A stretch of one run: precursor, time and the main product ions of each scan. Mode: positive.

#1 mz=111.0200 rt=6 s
56.9652/22.4, 70.0127/2.7, 79.0179/30.8, 87.0040/60.5, 88.0042/100.0, 88.0231/32.5, 89.0019/24.3, 96.0091/11.2, 97.0094/99.7, 98.0071/22.2, 106.0146/8.9

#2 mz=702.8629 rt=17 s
80.9479/100.0, 82.9450/31.2, 90.9767/18.9, 96.9218/54.6, 98.9190/21.5, 120.0031/16.0, 138.9066/8.7, 150.0135/4.6, 160.0343/28.9, 177.0251/4.4, 177.0616/9.3, 191.0405/12.9, 196.8650/26.3, 198.8618/18.6, 206.8939/44.1, 208.8911/26.9, 216.9228/57.8, 218.9197/14.1, 254.8231/22.9, 256.8200/35.0, 264.8522/19.3, 266.8484/16.6, 274.7922/4.4, 332.8392/4.7, 380.7687/8.2, 382.7667/15.1, 390.7982/5.1, 392.7973/12.3

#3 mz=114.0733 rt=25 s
73.0470/17.2, 79.0211/2.2, 86.0601/3.3, 91.0573/100.0, 92.0568/2.6, 93.0366/3.0, 114.0734/2.6

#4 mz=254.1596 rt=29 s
80.9480/50.0, 123.0553/100.0, 167.0304/6.9, 185.9495/27.6, 186.9889/7.1, 237.1056/35.3

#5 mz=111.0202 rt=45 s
56.9652/25.6, 70.0127/2.5, 70.9420/2.1, 72.9374/2.5, 77.0130/5.3, 79.0180/34.5, 86.0182/2.4, 87.0041/77.4, 88.0043/98.1, 88.0231/36.3, 89.0019/24.3, 90.9477/2.4, 96.0093/12.9, 97.0095/100.0, 98.0072/22.9, 106.0148/7.7

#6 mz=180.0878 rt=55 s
55.9349/7.9, 56.9652/8.8, 70.9421/7.6, 84.9597/11.0, 111.9684/100.0, 116.9719/28.1, 117.9796/5.9, 120.0520/5.5, 128.0550/5.0, 128.9507/28.1, 129.9791/42.1, 133.0653/6.3, 134.0597/61.3, 137.0600/24.0, 139.9628/8.8, 139.9821/31.1, 146.9617/12.6, 157.9337/6.5, 157.9745/34.7, 157.9928/6.6, 174.9853/29.7, 180.0878/86.8

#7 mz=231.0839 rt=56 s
55.9350/9.3, 72.9375/3.4, 88.9683/2.4, 90.9480/6.7, 107.9503/2.8, 113.9636/8.1, 120.9805/2.2, 125.9611/7.9, 128.9506/21.7, 131.9740/2.9, 135.9454/2.5, 146.9615/27.2, 148.9765/8.5, 153.9557/2.8, 161.9610/15.5, 162.9696/3.9, 164.9665/6.8, 166.9460/2.2, 172.9453/2.7, 179.9711/12.8, 184.9558/4.2, 192.9616/24.6, 207.9662/2.5, 208.0023/8.9, 210.9724/13.5, 213.9224/2.4, 215.9774/3.7, 231.0838/100.0

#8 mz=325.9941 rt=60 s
68.8866/2.5, 86.0081/2.3, 124.0509/2.7, 137.0584/4.5, 179.0572/3.5, 180.0642/100.0, 194.0653/3.5, 226.9984/3.4, 254.0083/4.0, 256.9967/10.1, 265.9736/3.5, 274.9061/3.9, 278.9822/2.7, 297.9978/32.0, 316.0108/3.0

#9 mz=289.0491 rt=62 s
56.9651/7.1, 84.9597/7.6, 132.0809/2.0, 174.0227/4.2, 192.0332/13.9, 206.0488/3.2, 210.0440/2.7, 215.0489/8.4, 217.0647/18.7, 220.9050/2.0, 222.0447/2.5, 233.0602/5.3, 235.0754/12.5, 237.9081/12.0, 243.0432/5.8, 255.9192/4.4, 261.0542/100.0, 262.0583/6.5, 265.9023/3.3, 279.0647/42.9, 280.0674/3.1, 284.0705/3.1, 289.0486/2.2

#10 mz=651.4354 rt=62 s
130.0650/3.3, 146.0595/5.0, 186.0548/2.6, 188.0704/12.5, 215.0475/3.0, 217.0645/10.8, 235.0746/3.3, 243.0426/4.7, 261.0541/100.0, 262.0561/11.0, 279.0650/43.0, 316.0617/10.0, 329.9164/2.3, 331.3424/2.3, 372.0992/2.9, 386.1207/2.8, 402.1112/12.0, 430.1079/16.6, 447.1342/82.4, 448.1372/19.7, 519.4514/3.0

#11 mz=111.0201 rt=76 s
56.9652/24.7, 70.0128/2.6, 72.9374/2.2, 77.0129/3.6, 77.9988/2.5, 79.0180/37.6, 87.0040/67.6, 88.0042/93.3, 88.0230/35.6, 89.0019/23.7, 96.0092/11.0, 97.0094/100.0, 98.0071/21.9, 106.0147/7.7

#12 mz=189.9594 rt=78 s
55.9348/9.9, 84.9598/12.1, 90.9477/11.6, 102.0548/6.3, 102.9700/6.8, 105.9629/24.1, 107.9059/32.9, 113.9638/9.6, 116.9660/12.3, 120.9645/12.7, 121.9654/73.5, 123.9449/8.9, 125.9165/11.7, 131.9743/8.3, 139.9821/24.6, 143.9274/39.8, 144.9825/6.8, 145.0842/8.6, 146.9622/7.5, 147.0630/44.9, 148.9328/6.3, 148.9768/44.5, 154.9692/6.6, 165.9428/7.3, 165.9826/7.4, 166.9431/100.0, 166.9880/69.5, 167.9763/47.1

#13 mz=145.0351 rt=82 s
56.9652/4.0, 84.9597/86.7, 85.0284/2.0, 85.9631/2.1, 97.0075/9.6, 102.9701/31.2, 116.9719/4.7, 118.9672/5.6, 120.9807/25.4, 121.9660/14.9, 122.0191/100.0, 138.9913/3.6, 145.0351/2.6

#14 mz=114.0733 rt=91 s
55.9348/5.8, 72.9373/4.7, 73.0470/18.4, 79.0211/2.1, 90.9476/3.4, 91.0573/100.0, 92.0567/2.5, 93.0365/3.0, 114.0736/2.7

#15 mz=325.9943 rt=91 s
55.9348/3.8, 127.9413/3.8, 142.0566/3.4, 168.8590/3.5, 173.8360/3.6, 186.0904/3.8, 238.9859/22.8, 254.0095/24.6, 256.9966/86.0, 274.9063/8.0, 286.0001/17.3, 297.9987/100.0, 298.0303/5.7

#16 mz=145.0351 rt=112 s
56.9652/4.4, 62.9294/3.0, 84.9597/94.7, 85.9631/2.3, 97.0075/10.8, 102.9702/33.8, 116.9719/4.2, 118.9674/5.8, 120.9807/27.0, 121.9660/16.7, 122.0191/100.0, 138.9911/4.2, 145.0347/2.6

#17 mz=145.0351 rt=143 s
56.9652/3.6, 62.9294/2.3, 84.9597/88.8, 85.9631/2.1, 90.9476/2.0, 97.0076/9.5, 102.9702/33.0, 116.9721/4.4, 118.9674/5.9, 119.9751/2.1, 120.9807/26.7, 121.9661/15.5, 122.0192/100.0, 138.9915/3.7

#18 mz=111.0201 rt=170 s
56.9652/26.7, 57.9353/2.0, 70.0128/2.9, 79.0180/38.5, 87.0041/56.9, 88.0042/100.0, 88.0231/33.4, 89.0019/24.0, 96.0093/10.1, 97.0095/96.3, 98.0071/21.9, 106.0147/8.5, 107.0126/2.8

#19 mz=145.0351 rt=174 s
55.9348/2.4, 56.9652/4.6, 62.9294/3.1, 84.9597/99.4, 85.9629/2.7, 97.0076/10.3, 102.9702/34.2, 116.9720/5.3, 118.9672/6.8, 119.9752/2.8, 120.9807/26.7, 121.9661/17.0, 122.0192/100.0, 138.9911/3.7

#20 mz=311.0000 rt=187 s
56.9652/2.5, 91.9302/2.2, 170.0385/2.4, 208.0279/22.9, 226.0383/39.8, 230.0262/2.2, 269.9733/3.2, 287.9843/100.0, 288.9870/5.1, 305.9946/61.8, 306.9973/2.7

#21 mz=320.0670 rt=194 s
52.9219/2.8, 54.0091/3.1, 60.9855/2.6, 75.9107/2.7, 84.9597/100.0, 102.9702/37.2, 120.9807/20.7, 136.1191/3.3, 295.6931/3.8, 297.0495/68.2, 315.0586/33.8

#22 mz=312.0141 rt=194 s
130.0497/11.0, 131.0531/3.8, 140.0165/4.1, 166.0326/2.4, 193.0719/10.6, 194.0797/100.0, 195.0833/4.9, 208.0433/12.7, 271.0749/2.4

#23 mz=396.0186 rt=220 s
118.0860/5.0, 195.0087/18.4, 196.0165/21.8, 197.0950/6.4, 198.1022/4.6, 213.0195/8.1, 213.1133/25.0, 214.1208/27.2, 243.0447/7.4, 269.0474/28.2, 270.0553/31.9, 284.0356/6.4, 285.0433/4.3, 286.0503/30.4, 287.0576/19.7, 288.0649/6.2, 301.0374/5.8, 302.0450/100.0, 303.0511/10.0, 306.0768/9.6, 313.0370/41.5, 314.0447/58.4, 315.0479/5.1, 316.0245/62.0, 317.0277/4.5, 320.0558/6.3, 331.0477/15.3, 334.0359/7.1

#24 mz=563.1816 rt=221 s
129.0867/9.3, 130.0950/18.8, 147.0978/2.7, 148.1055/2.5, 210.0517/14.2, 228.0627/6.0, 284.0977/5.1, 285.0985/100.0, 286.1015/9.0, 302.1071/2.0, 303.1089/42.9, 304.1122/3.8

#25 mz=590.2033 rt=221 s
124.1119/7.6, 146.0938/3.9, 168.1018/23.8, 190.0837/68.2, 191.0874/3.3, 301.0722/13.2, 312.1197/100.0, 313.1229/9.0

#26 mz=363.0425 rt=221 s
84.9598/4.2, 180.0441/5.4, 198.0548/5.3, 208.0391/22.2, 226.0501/13.1, 289.0963/4.5, 317.0356/10.4, 335.0475/30.4, 353.0590/100.0, 354.0611/6.2, 363.0434/55.9

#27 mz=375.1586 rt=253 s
148.0504/29.2, 148.0869/5.5, 149.0546/3.8, 176.0817/100.0, 177.0853/21.3, 178.0874/2.2, 375.1584/33.4

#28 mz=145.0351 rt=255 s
56.9652/2.4, 62.9294/7.6, 81.0145/3.6, 84.9597/50.8, 90.0196/4.9, 97.0075/9.0, 102.9702/19.2, 103.9556/2.9, 116.9719/3.1, 118.0652/3.3, 118.9673/5.3, 120.9808/12.3, 121.9661/40.5, 122.0192/100.0, 123.0227/2.1, 145.0347/3.0

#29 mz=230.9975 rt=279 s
73.8827/3.2, 85.0008/3.6, 128.9502/5.4, 130.0653/79.6, 131.0730/100.0, 146.9613/18.5, 150.1924/4.0, 161.9603/5.6, 179.9710/4.9, 218.9977/14.6

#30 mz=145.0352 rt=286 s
56.9653/2.4, 62.9294/10.0, 81.0145/6.3, 84.9598/43.1, 90.0197/8.6, 97.0076/8.4, 102.9702/15.4, 103.9556/4.7, 116.9718/3.5, 118.9674/4.3, 120.9808/13.1, 121.9661/57.0, 122.0192/100.0, 138.9912/2.2, 145.0355/3.4

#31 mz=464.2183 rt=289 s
86.9691/6.0, 234.7394/8.3, 292.1035/7.7, 297.1223/100.0, 464.2179/93.9

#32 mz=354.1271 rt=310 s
51.9722/4.6, 51.9947/4.4, 101.0597/7.6, 171.9811/6.0, 218.8694/6.8, 221.1077/28.5, 255.7229/6.1, 264.1490/34.1, 288.1476/11.9, 306.1593/100.0, 307.1627/9.4, 307.8030/6.8, 308.9000/20.6, 312.1150/39.2, 354.1264/92.6

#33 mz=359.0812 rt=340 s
98.9190/3.5, 134.9394/4.0, 184.0253/3.7, 246.0333/7.4, 264.0451/14.1, 274.0647/26.0, 278.0205/5.3, 318.0556/15.7, 336.0643/100.0, 337.0684/12.8

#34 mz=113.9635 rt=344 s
55.9348/9.6, 62.0242/2.3, 68.0498/2.5, 71.0293/100.0, 71.9404/3.1, 72.0810/2.4, 72.9373/60.4, 80.0345/39.3, 83.0603/8.4, 90.0006/26.8, 90.9476/46.0, 91.0008/26.9, 91.0573/9.2, 91.9994/2.5, 95.0604/4.5, 96.0810/4.8, 99.0059/35.0, 100.0058/22.3, 100.0239/4.5, 108.0118/4.0, 108.9583/17.6, 113.9637/9.8

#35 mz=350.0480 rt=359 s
163.0055/3.3, 181.0170/27.6, 183.0331/4.9, 184.0039/4.2, 199.0276/87.4, 200.0307/3.0, 201.0444/4.6, 217.0386/16.3, 222.0447/2.2, 226.9682/2.2, 244.9785/8.1, 262.9893/81.9, 263.9919/3.9, 280.9997/100.0, 282.0025/4.0, 286.0050/19.4, 299.0099/7.3, 304.0157/16.2

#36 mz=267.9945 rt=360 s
75.9206/4.0, 145.1006/5.3, 173.0956/18.7, 179.0285/4.0, 181.0169/24.4, 184.0044/7.9, 192.9114/9.2, 199.0276/100.0, 201.0435/6.5, 202.8961/6.0, 205.1219/8.2, 210.9209/15.9, 217.0385/10.7, 220.9058/59.4, 221.9062/10.5, 226.9545/6.0, 233.1166/49.3, 238.9167/16.9, 239.9165/5.8, 250.1782/19.8, 262.9892/29.8

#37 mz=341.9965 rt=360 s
179.9867/100.0, 180.9882/2.5, 197.9973/97.7, 221.0140/9.0, 253.1449/2.0, 277.9530/25.1

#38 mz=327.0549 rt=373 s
171.0804/8.8, 184.0882/100.0, 185.0948/23.3, 186.1039/9.9, 227.0145/7.0, 228.9946/7.1, 242.0023/4.6, 244.0176/5.9, 245.0263/6.4, 245.9977/7.7, 247.0060/3.2, 260.0129/3.6, 262.0288/3.6, 264.0075/5.1, 271.0037/6.2, 272.0125/59.7, 273.0154/7.0, 274.0281/7.9, 286.0278/19.9, 289.0169/3.0, 290.0226/8.0, 292.0013/2.0, 304.0376/8.9

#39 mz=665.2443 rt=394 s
160.0749/5.2, 162.0550/18.6, 162.0912/6.0, 172.0763/8.1, 184.0737/5.3, 187.0864/8.4, 188.0710/35.2, 205.0972/10.3, 215.0809/7.8, 229.0965/7.2, 233.0923/37.4, 241.0971/9.9, 252.1016/25.1, 253.0959/6.0, 270.1118/39.7, 295.1061/5.0, 297.0854/5.1, 297.1220/9.4, 298.1063/45.8, 315.0964/83.0, 315.1330/100.0, 316.0998/5.7, 316.1380/6.6, 333.1077/22.3, 404.9782/4.9, 529.2079/19.0, 569.2051/6.2, 587.2126/10.7

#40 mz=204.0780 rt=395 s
55.9348/19.2, 57.0703/21.8, 88.9685/13.6, 90.9478/12.8, 105.9348/11.5, 108.9586/3.3, 113.9634/33.9, 114.9712/3.5, 118.9431/2.6, 123.9452/10.0, 125.9609/3.4, 128.9506/73.5, 131.9741/24.5, 132.9825/7.8, 135.9453/13.6, 136.9531/8.8, 139.9818/2.7, 146.9612/75.9, 148.9772/2.4, 149.0233/100.0, 150.9692/4.1, 153.9558/12.1, 154.9897/3.5, 163.9401/42.1, 176.9718/47.2, 181.9509/34.1, 186.9568/3.7, 194.9827/25.2

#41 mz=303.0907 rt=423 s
55.9349/7.2, 178.0078/2.4, 179.9869/4.3, 180.8882/7.6, 184.0733/2.0, 194.0027/9.6, 197.9969/4.7, 198.8992/2.3, 206.0025/29.1, 208.0190/2.7, 208.8829/40.0, 226.8936/100.0, 230.0388/6.8, 248.0493/35.0, 249.9101/2.5, 251.8859/2.1, 262.0643/10.4, 280.8668/30.5

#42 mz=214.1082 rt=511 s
52.0514/3.2, 88.0759/16.6, 102.8769/3.6, 125.9638/3.8, 149.9401/21.3, 173.0826/5.6, 196.0861/4.4, 214.1093/100.0

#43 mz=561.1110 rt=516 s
61.9138/3.3, 86.0968/4.1, 86.8712/3.5, 90.9762/4.6, 94.8831/2.7, 104.1068/6.4, 144.1228/3.1, 467.8775/3.2, 561.1103/100.0

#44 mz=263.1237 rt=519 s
71.0605/17.2, 95.0855/6.6, 140.9368/5.9, 169.0340/6.7, 171.9260/5.3, 263.1263/100.0

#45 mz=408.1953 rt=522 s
90.9765/5.5, 255.0676/4.2, 331.1346/2.5, 333.1510/11.2, 334.1572/11.5, 335.1662/100.0, 336.1690/11.5, 353.1812/2.6

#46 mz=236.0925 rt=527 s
90.9767/8.4, 172.9775/48.5, 190.9874/10.6, 203.9371/8.0, 213.9232/15.6, 233.1750/8.5, 236.0934/100.0

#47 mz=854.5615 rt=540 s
86.0964/16.7, 104.1075/2.3, 124.9997/3.0, 146.9818/10.4, 184.0734/100.0, 185.0760/2.7, 285.2738/2.2, 601.6783/2.1, 619.6240/2.1, 671.4928/2.9, 767.7872/2.2

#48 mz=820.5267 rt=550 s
86.0963/75.1, 146.9816/30.9, 162.9558/59.6, 184.0730/100.0, 351.7021/6.8, 404.8320/6.2, 435.8354/6.5, 660.0626/7.2, 662.6940/9.0, 718.6459/7.4, 761.4504/23.0

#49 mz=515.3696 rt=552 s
64.9523/3.2, 81.0878/3.2, 83.0857/3.3, 90.9765/6.1, 95.0859/4.6, 111.0804/4.1, 163.1482/4.1, 245.8075/3.6, 494.1225/3.8, 515.3704/100.0

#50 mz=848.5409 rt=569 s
67.9357/3.2, 86.0965/44.7, 90.0376/3.0, 100.8811/3.5, 146.9818/100.0, 163.9227/3.3, 184.0740/24.4, 205.1353/3.4, 303.2781/3.4, 359.1861/3.9, 384.4089/4.2, 460.9516/3.4, 575.5058/6.9, 597.4856/30.7, 665.5101/5.8, 721.4790/15.5, 780.5527/28.5, 781.5537/3.7

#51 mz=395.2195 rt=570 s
64.9778/8.1, 116.9716/43.2, 116.9844/22.1, 130.9994/15.9, 145.0155/17.4, 153.0214/7.2, 157.0163/8.6, 158.9950/23.2, 167.0368/8.2, 173.0105/55.8, 174.9898/62.9, 177.0057/56.4, 181.0514/10.9, 184.0728/8.7, 185.0108/25.5, 187.0261/19.2, 189.0053/92.6, 191.0215/21.4, 195.0675/8.9, 199.0264/16.9, 203.0208/34.2, 209.0832/19.2, 313.1662/30.4, 331.1766/100.0, 332.1796/8.1, 349.1872/61.2, 354.1948/8.3, 367.1995/29.0

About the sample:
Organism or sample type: Homo sapiens
Mass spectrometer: Q Exactive
Run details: dose: dilution factor 1; extract: 80% ethanol; material: serum (NIST SRM 1950); method: Luna 1.6 um C18 PS
Title: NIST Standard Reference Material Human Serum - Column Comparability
